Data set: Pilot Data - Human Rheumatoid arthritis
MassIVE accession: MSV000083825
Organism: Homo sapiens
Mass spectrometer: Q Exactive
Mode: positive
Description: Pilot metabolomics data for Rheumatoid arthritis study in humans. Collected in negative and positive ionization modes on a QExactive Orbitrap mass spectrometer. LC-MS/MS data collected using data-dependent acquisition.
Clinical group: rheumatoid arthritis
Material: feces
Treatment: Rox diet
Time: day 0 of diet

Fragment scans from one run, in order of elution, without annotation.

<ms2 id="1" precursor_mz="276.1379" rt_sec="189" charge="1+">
<mz_values>55.055 72.081 91.865 102.922 138.055 157.837 168.991 184.986 232.113 253.084 276.138</mz_values>
<intensity_values>50 59 86 56 141 64 124 113 100 122 999</intensity_values>
</ms2>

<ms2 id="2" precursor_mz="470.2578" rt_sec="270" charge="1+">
<mz_values>90.977 429.229 447.244 465.252</mz_values>
<intensity_values>68 107 596 999</intensity_values>
</ms2>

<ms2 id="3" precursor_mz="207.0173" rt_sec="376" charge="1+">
<mz_values>115.964 116.972 133.975 138.980 156.991 165.991 184.002</mz_values>
<intensity_values>999 52 457 21 47 95 211</intensity_values>
</ms2>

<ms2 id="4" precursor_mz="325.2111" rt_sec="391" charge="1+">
<mz_values>54.000 67.928 78.890 81.070 91.867 116.972 184.890 233.901 238.880 243.886 257.794 261.895 279.908 325.212</mz_values>
<intensity_values>37 37 46 49 50 100 110 184 69 62 47 406 71 999</intensity_values>
</ms2>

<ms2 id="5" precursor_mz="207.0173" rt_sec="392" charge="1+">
<mz_values>115.964 116.972 133.975 156.991 165.991 184.002</mz_values>
<intensity_values>999 44 431 50 98 222</intensity_values>
</ms2>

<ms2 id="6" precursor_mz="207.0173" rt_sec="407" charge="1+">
<mz_values>115.964 116.972 133.975 156.991 165.991 184.002</mz_values>
<intensity_values>999 41 428 53 87 189</intensity_values>
</ms2>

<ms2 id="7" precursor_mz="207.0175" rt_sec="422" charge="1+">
<mz_values>115.964 116.972 133.975 156.991 165.991 184.002</mz_values>
<intensity_values>999 36 428 56 81 182</intensity_values>
</ms2>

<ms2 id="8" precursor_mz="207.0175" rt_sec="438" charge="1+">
<mz_values>115.964 116.972 133.975 156.991 165.991 184.002</mz_values>
<intensity_values>999 38 445 52 84 200</intensity_values>
</ms2>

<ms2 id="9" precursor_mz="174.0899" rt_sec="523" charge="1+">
<mz_values>92.037 132.160 133.063 174.090</mz_values>
<intensity_values>126 64 491 999</intensity_values>
</ms2>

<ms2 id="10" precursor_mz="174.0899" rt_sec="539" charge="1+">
<mz_values>65.026 89.017 92.037 106.053 132.920 133.064 147.079 174.090</mz_values>
<intensity_values>52 64 380 110 57 441 92 999</intensity_values>
</ms2>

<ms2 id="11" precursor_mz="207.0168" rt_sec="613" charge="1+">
<mz_values>115.964 116.972 124.087 133.975 156.991 165.113 165.991 184.001</mz_values>
<intensity_values>999 46 28 427 57 38 98 196</intensity_values>
</ms2>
